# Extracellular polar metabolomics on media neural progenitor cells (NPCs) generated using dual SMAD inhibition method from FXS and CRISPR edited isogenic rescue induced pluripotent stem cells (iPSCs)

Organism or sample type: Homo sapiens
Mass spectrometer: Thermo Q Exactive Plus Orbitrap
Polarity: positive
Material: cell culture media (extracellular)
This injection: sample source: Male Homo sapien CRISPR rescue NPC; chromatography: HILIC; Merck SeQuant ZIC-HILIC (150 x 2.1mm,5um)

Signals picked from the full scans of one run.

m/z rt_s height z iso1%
126.103 315 8.6e5 1 7
194.117 316 1.0e6 - -
212.095 318 1.8e7 1 8
133.105 318 6.2e6 1 3
194.102 318 2.1e6 - -
115.123 318 5.6e5 - -
132.102 319 8.8e7 1 0
86.097 319 3.8e7 1 6
156.042 319 1.1e6 - -
235.074 321 1.2e6 - -
342.216 321 9.1e5 - -
144.102 321 6.7e5 - -
343.200 322 3.8e6 1 14
124.087 322 3.6e6 - -
360.179 322 2.5e6 - -
104.107 322 2.0e6 - -
327.205 322 1.4e6 - -
168.076 322 4.7e5 - -
277.061 324 8.9e6 1 10
297.158 324 6.7e5 - -
88.076 325 2.7e6 - -
515.160 326 3.2e6 - -
450.193 326 1.8e6 - -
753.257 328 6.1e5 - -
239.125 329 2.9e6 - -
239.075 329 1.5e6 - -
99.091 329 1.3e6 - -
204.123 329 6.5e5 - -
239.061 333 1.2e6 - -
99.091 335 1.8e6 - -
240.104 336 1.1e7 - -
953.400 336 9.2e6 1 50
953.901 336 2.1e6 1 45
79.478 336 1.5e6 - -
481.195 336 8.4e5 - -
239.106 338 1.9e9 1 9
477.204 338 6.0e8 1 19
715.302 338 3.5e7 1 29
152.037 338 1.4e6 - -
119.300 338 1.2e6 - -
221.095 338 9.4e5 - -
242.098 338 7.7e5 - -
240.913 338 4.6e5 - -
86.097 339 1.9e7 1 6
370.200 339 5.8e6 1 18
956.400 339 8.9e5 - -
312.194 339 7.1e5 - -
81.976 339 6.5e5 - -
476.870 339 5.3e5 - -
150.058 340 4.4e6 - -
239.143 340 3.2e6 - -
88.076 340 1.2e6 - -
133.032 342 3.4e6 1 13
86.097 343 1.7e7 1 7
239.082 343 2.1e6 - -
239.221 346 7.1e5 - -
205.097 349 6.0e6 1 10
284.163 349 5.8e6 1 9
130.159 349 3.4e6 - -
388.156 349 2.4e6 - -
150.058 350 1.8e7 1 6
86.097 350 9.9e6 - -
133.032 350 7.7e6 - -
122.081 350 3.4e6 - -
104.053 350 2.5e6 - -
124.087 350 2.4e6 - -
443.195 350 2.1e6 1 23
262.128 350 4.9e5 - -
102.055 350 4.7e5 - -
188.070 352 1.0e7 1 12
125.071 352 1.8e6 - -
975.382 352 1.1e6 1 41
436.123 352 1.0e6 - -
753.254 352 7.9e5 1 32
280.138 352 7.7e5 - -
164.092 352 5.2e5 - -
235.074 352 4.9e5 - -
343.200 353 5.1e6 1 12
198.025 353 4.5e6 1 6
737.284 353 4.1e6 1 31
130.159 353 4.0e6 1 11
515.160 353 3.3e6 1 18
297.158 353 8.0e5 - -
111.092 353 7.9e5 - -
95.061 353 7.0e5 - -
277.061 355 1.3e7 - -
499.186 355 6.1e6 1 18
279.059 355 1.1e6 - -
299.043 355 4.9e5 - -
180.999 355 4.8e5 - -
360.179 356 3.4e6 1 13
342.216 356 1.9e6 1 12
327.205 356 1.8e6 1 16
124.087 357 3.1e6 - -
261.087 359 9.0e6 1 8
139.050 359 1.6e6 1 7
278.065 359 9.4e5 - -
88.076 363 6.9e6 - -
74.097 363 6.6e6 - -
112.051 363 6.1e5 - -
127.087 365 1.2e6 - -
206.024 365 5.9e5 - -
283.069 365 4.8e5 - -
95.061 366 1.1e6 - -
147.113 367 3.3e6 - -
90.092 367 1.3e6 - -
115.123 367 9.8e5 - -
73.077 367 5.1e5 - -
98.072 367 4.8e5 - -
113.071 367 4.6e5 - -
86.097 369 1.0e6 - -
74.097 370 7.2e6 - -
131.118 372 4.6e6 - -
124.087 372 3.4e6 - -
125.071 372 2.7e6 - -
104.107 372 2.1e6 - -
127.123 372 1.1e6 - -
144.982 375 7.1e5 - -
162.112 375 5.1e5 - -
186.123 375 4.6e5 - -
127.087 376 1.5e6 - -
126.055 376 1.4e6 - -
152.057 376 8.9e5 - -
88.076 382 8.2e6 - -
127.087 382 1.8e6 - -
72.081 383 2.9e7 1 7
123.055 383 3.6e6 - -
127.087 385 1.7e6 - -
118.081 385 4.8e5 - -
129.102 386 6.5e6 1 6
162.050 386 4.9e5 - -
118.086 387 8.7e7 1 0
72.081 387 3.9e7 1 5
119.090 387 5.0e6 1 8
107.061 387 5.2e5 - -
126.103 389 1.5e6 1 7
194.084 389 6.3e5 - -
109.076 389 5.3e5 - -
72.081 390 3.4e7 - -
136.062 390 8.4e6 - -
178.122 390 7.8e6 1 14
115.087 390 1.3e6 - -
100.112 390 6.8e5 - -
159.113 390 6.2e5 - -
154.134 390 6.2e5 - -
144.113 390 4.8e5 - -
171.113 392 3.6e6 - -
124.087 392 3.1e6 1 8
104.118 392 2.4e6 - -
105.102 393 7.6e6 - -
117.074 393 2.0e6 - -
70.066 396 7.7e6 - -
113.107 396 7.4e6 1 7
104.107 396 2.3e6 1 7
168.069 396 1.8e6 1 6
90.092 396 1.5e6 - -
156.042 397 1.5e6 - -
114.066 397 9.3e5 - -
136.075 399 1.9e6 - -
116.063 399 6.1e5 - -
116.082 399 5.5e5 - -
116.066 400 2.3e6 - -
116.111 400 4.6e5 - -
147.044 402 1.2e6 - -
246.094 402 7.7e5 1 13
91.055 402 7.4e5 - -
116.071 403 3.2e8 1 0
70.066 403 2.0e7 1 7
117.074 403 1.8e7 1 2
224.113 403 8.6e5 - -
157.097 403 8.1e5 - -
354.169 403 8.0e5 1 15
180.102 403 6.2e5 - -
119.049 405 2.2e6 1 10
234.077 406 3.5e6 1 10
116.074 406 2.2e6 1 15
226.045 406 7.1e5 1 11
182.081 407 2.6e7 1 10
136.076 407 9.6e6 1 9
165.054 407 8.0e6 1 10
123.044 407 4.1e6 1 6
138.102 407 3.9e6 1 10
147.044 407 1.9e6 1 11
91.055 407 1.4e6 1 9
95.049 407 6.5e5 - -
105.102 409 6.4e6 - -
104.118 409 2.8e6 1 5
118.065 409 6.4e5 - -
250.051 410 3.1e6 - -
121.065 410 4.8e5 1 12
240.095 412 1.9e6 1 7
87.092 412 1.6e6 - -
145.133 412 8.0e5 - -
74.097 413 6.4e6 - -
88.076 415 8.3e6 - -
136.062 415 7.6e6 - -
218.113 415 1.9e6 1 9
114.103 415 4.7e5 - -
104.071 416 2.7e6 - -
126.103 417 1.5e6 - -
